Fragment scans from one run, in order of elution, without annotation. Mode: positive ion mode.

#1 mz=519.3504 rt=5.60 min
productMz 149.059, h 1000
productMz 293.102, h 788
productMz 519.345, h 669
productMz 149.036, h 291
productMz 193.079, h 266
productMz 294.107, h 245
productMz 337.120, h 241
productMz 293.042, h 141
productMz 99.044, h 82
productMz 150.060, h 82
productMz 517.258, h 82
productMz 194.098, h 76
productMz 175.120, h 65
productMz 262.076, h 57
productMz 503.191, h 57
productMz 307.169, h 54
productMz 337.076, h 54
productMz 163.077, h 49
productMz 230.073, h 49
productMz 287.008, h 48
productMz 261.107, h 46
productMz 285.001, h 46
productMz 355.207, h 46
productMz 203.168, h 45
productMz 311.124, h 44
productMz 395.316, h 43
productMz 167.080, h 43
productMz 89.059, h 41
productMz 229.207, h 41
productMz 247.926, h 40
productMz 315.070, h 40
productMz 261.167, h 39
productMz 275.121, h 39
productMz 93.070, h 38
productMz 330.010, h 37
productMz 424.470, h 37

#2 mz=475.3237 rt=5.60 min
productMz 475.322, h 1000
productMz 405.169, h 170
productMz 176.008, h 169
productMz 163.083, h 124
productMz 282.016, h 124
productMz 319.190, h 109
productMz 111.043, h 105
productMz 133.081, h 103
productMz 397.270, h 103
productMz 412.248, h 101
productMz 351.233, h 99
productMz 263.171, h 97
productMz 105.029, h 94
productMz 233.084, h 94
productMz 236.033, h 94
productMz 173.143, h 92
productMz 337.085, h 92
productMz 332.211, h 90
productMz 456.281, h 90
productMz 311.070, h 88
productMz 111.082, h 86
productMz 111.116, h 86
productMz 265.132, h 84
productMz 455.285, h 84
productMz 217.010, h 82
productMz 428.179, h 82
productMz 460.245, h 82
productMz 324.258, h 81
productMz 369.155, h 81
productMz 255.210, h 79
productMz 261.109, h 79
productMz 457.290, h 77
productMz 473.276, h 77
productMz 153.058, h 75
productMz 291.200, h 75
productMz 315.166, h 75

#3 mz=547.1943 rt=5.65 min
productMz 337.103, h 1000
productMz 233.074, h 193
productMz 338.109, h 169
productMz 545.173, h 58
productMz 149.058, h 43
productMz 234.086, h 43
productMz 545.332, h 33
productMz 184.078, h 32
productMz 545.100, h 27
productMz 338.245, h 24
productMz 337.237, h 23
productMz 339.089, h 23
productMz 509.308, h 21
productMz 338.001, h 21
productMz 339.118, h 21

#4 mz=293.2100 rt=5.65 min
productMz 293.207, h 1000
productMz 247.206, h 162
productMz 275.203, h 125
productMz 291.192, h 107
productMz 165.127, h 94
productMz 205.097, h 91
productMz 275.158, h 90
productMz 133.096, h 72
productMz 248.198, h 72
productMz 107.048, h 66
productMz 161.094, h 65
productMz 264.213, h 65
productMz 223.120, h 64
productMz 177.133, h 62
productMz 277.185, h 59
productMz 291.127, h 59
productMz 152.041, h 56
productMz 189.143, h 53
productMz 251.128, h 52
productMz 121.091, h 48
productMz 163.131, h 46
productMz 253.125, h 44
productMz 291.267, h 44
productMz 277.222, h 43
productMz 276.200, h 42
productMz 164.985, h 38
productMz 207.143, h 29
productMz 235.129, h 22

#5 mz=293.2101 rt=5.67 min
productMz 253.137, h 1000
productMz 151.106, h 344
productMz 285.063, h 337
productMz 291.157, h 296
productMz 235.095, h 285
productMz 275.193, h 244
productMz 77.042, h 241
productMz 209.110, h 237
productMz 163.138, h 226
productMz 249.042, h 196
productMz 291.209, h 196
productMz 190.155, h 193
productMz 197.007, h 193
productMz 181.099, h 185
productMz 274.185, h 185
productMz 149.097, h 181
productMz 179.011, h 178
productMz 145.107, h 163
productMz 231.057, h 159
productMz 186.993, h 156
productMz 119.093, h 152
productMz 164.100, h 148
productMz 223.133, h 141
productMz 247.088, h 141
productMz 215.021, h 137
productMz 249.072, h 130
productMz 192.103, h 126
productMz 201.117, h 126
productMz 195.063, h 119
productMz 223.014, h 89
productMz 241.260, h 81
productMz 137.897, h 78
productMz 265.089, h 78

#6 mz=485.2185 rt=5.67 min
productMz 253.139, h 1000
productMz 105.034, h 325
productMz 149.060, h 256
productMz 319.156, h 252
productMz 254.147, h 146
productMz 319.116, h 122
productMz 465.303, h 108
productMz 363.180, h 96
productMz 255.143, h 70
productMz 320.155, h 50
productMz 301.163, h 49
productMz 156.980, h 42
productMz 466.282, h 41
productMz 290.229, h 37
productMz 364.191, h 37
productMz 483.069, h 37
productMz 255.102, h 35
productMz 106.037, h 34
productMz 352.679, h 33
productMz 319.086, h 32
productMz 261.122, h 32
productMz 172.071, h 31
productMz 254.072, h 30
productMz 197.049, h 30
productMz 414.264, h 30
productMz 254.046, h 29
productMz 134.996, h 28
productMz 256.237, h 28
productMz 389.183, h 28
productMz 253.034, h 27
productMz 334.202, h 27
productMz 405.160, h 27
productMz 137.133, h 27
productMz 155.100, h 27
productMz 482.297, h 27
productMz 375.177, h 26

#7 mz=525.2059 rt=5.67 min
productMz 525.207, h 1000
productMz 261.111, h 155
productMz 403.170, h 69
productMz 305.094, h 68
productMz 269.073, h 60
productMz 410.134, h 59
productMz 149.060, h 52
productMz 199.173, h 46
productMz 409.107, h 44
productMz 254.144, h 40
productMz 523.310, h 38
productMz 253.142, h 34
productMz 352.285, h 33
productMz 307.095, h 33
productMz 229.068, h 31
productMz 293.195, h 31
productMz 105.030, h 30
productMz 297.106, h 29
productMz 504.296, h 29
productMz 507.289, h 28
productMz 342.171, h 28
productMz 174.092, h 27
productMz 387.299, h 27
productMz 445.291, h 27
productMz 187.105, h 27
productMz 193.088, h 27
productMz 191.069, h 26
productMz 345.151, h 26
productMz 428.240, h 26
productMz 157.077, h 26
productMz 191.048, h 26
productMz 227.142, h 26
productMz 262.112, h 26
productMz 279.231, h 26
productMz 409.067, h 26
productMz 276.168, h 25

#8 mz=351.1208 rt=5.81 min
productMz 351.125, h 1000
productMz 266.146, h 173
productMz 93.074, h 154
productMz 195.141, h 154
productMz 349.172, h 141
productMz 261.214, h 124
productMz 177.130, h 118
productMz 295.137, h 109
productMz 334.222, h 109
productMz 338.143, h 109
productMz 335.138, h 103
productMz 122.998, h 94
productMz 180.010, h 88
productMz 293.198, h 88
productMz 349.289, h 86
productMz 303.161, h 81
productMz 251.145, h 75
productMz 333.148, h 75
productMz 228.033, h 73
productMz 181.070, h 71
productMz 167.107, h 69
productMz 275.070, h 56

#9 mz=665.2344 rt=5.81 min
productMz 337.103, h 1000
productMz 351.123, h 899
productMz 663.433, h 422
productMz 352.125, h 210
productMz 662.016, h 210
productMz 338.114, h 157
productMz 663.033, h 131
productMz 338.082, h 93
productMz 349.193, h 90
productMz 353.104, h 87
productMz 661.966, h 86
productMz 199.099, h 80
productMz 437.249, h 80
productMz 349.224, h 77
productMz 395.357, h 75
productMz 287.160, h 66
productMz 353.073, h 66
productMz 353.205, h 64
productMz 373.089, h 62
productMz 449.292, h 62
productMz 231.060, h 61
productMz 353.029, h 61
productMz 289.102, h 59
productMz 371.160, h 59
productMz 387.199, h 59
productMz 407.057, h 59
productMz 139.052, h 56
productMz 633.285, h 56
productMz 636.265, h 56
productMz 265.149, h 56
productMz 351.190, h 56
productMz 401.236, h 56
productMz 403.241, h 55
productMz 561.169, h 55
productMz 173.120, h 54
productMz 402.997, h 54

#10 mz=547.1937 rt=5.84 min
productMz 337.104, h 1000
productMz 233.079, h 234
productMz 184.073, h 226
productMz 261.112, h 147
productMz 338.106, h 127
productMz 345.179, h 97
productMz 267.242, h 45
productMz 337.005, h 43
productMz 543.122, h 39
productMz 234.086, h 35
productMz 532.341, h 35
productMz 339.136, h 34
productMz 341.104, h 34
productMz 139.049, h 32
productMz 251.095, h 31
productMz 255.227, h 31
productMz 121.105, h 31
productMz 271.172, h 30
productMz 286.066, h 30
productMz 526.994, h 30
productMz 207.181, h 29
productMz 497.330, h 29
productMz 305.055, h 29
productMz 170.047, h 28
productMz 307.102, h 28
productMz 339.057, h 28
productMz 410.199, h 28
productMz 336.204, h 27
productMz 513.289, h 27
productMz 545.069, h 27
productMz 251.128, h 27
productMz 188.103, h 26
productMz 545.342, h 26
productMz 293.214, h 25
productMz 544.447, h 25
productMz 265.185, h 24

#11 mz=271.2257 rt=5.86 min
productMz 95.088, h 1000
productMz 235.208, h 719
productMz 149.061, h 671
productMz 253.213, h 531
productMz 135.090, h 516
productMz 255.187, h 508
productMz 130.131, h 445
productMz 229.222, h 445
productMz 217.199, h 406
productMz 225.077, h 406
productMz 98.952, h 398
productMz 207.216, h 391
productMz 95.064, h 359
productMz 269.318, h 359
productMz 225.167, h 351
productMz 165.103, h 336
productMz 224.194, h 336
productMz 109.105, h 281
productMz 159.108, h 273
productMz 217.167, h 258
productMz 235.149, h 250
productMz 236.207, h 164
productMz 258.874, h 117

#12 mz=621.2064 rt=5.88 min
productMz 337.105, h 1000
productMz 338.101, h 120
productMz 307.228, h 106
productMz 381.207, h 70
productMz 177.107, h 57
productMz 133.085, h 49
productMz 600.216, h 38
productMz 356.108, h 38
productMz 339.112, h 36
productMz 393.969, h 36
productMz 121.106, h 35
productMz 308.229, h 35
productMz 311.258, h 35
productMz 381.125, h 34
productMz 339.062, h 34
productMz 85.063, h 32
productMz 311.204, h 32
productMz 410.130, h 32
productMz 300.299, h 32
productMz 165.009, h 31
productMz 291.926, h 31
productMz 410.042, h 31
productMz 365.113, h 30
productMz 313.239, h 30
productMz 229.137, h 29
productMz 261.107, h 28
productMz 272.127, h 27
productMz 319.218, h 27
productMz 410.199, h 27
productMz 525.280, h 27
productMz 150.062, h 27
productMz 161.098, h 27
productMz 365.143, h 27
productMz 442.378, h 27
productMz 248.164, h 26
productMz 343.143, h 26

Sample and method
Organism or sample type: Homo sapiens
Mass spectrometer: maXis
Method: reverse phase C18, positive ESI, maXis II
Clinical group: deceased
Treatment: decomposition of donor body outdoors
Extract: 80% methanol
Material: skin swab
Study: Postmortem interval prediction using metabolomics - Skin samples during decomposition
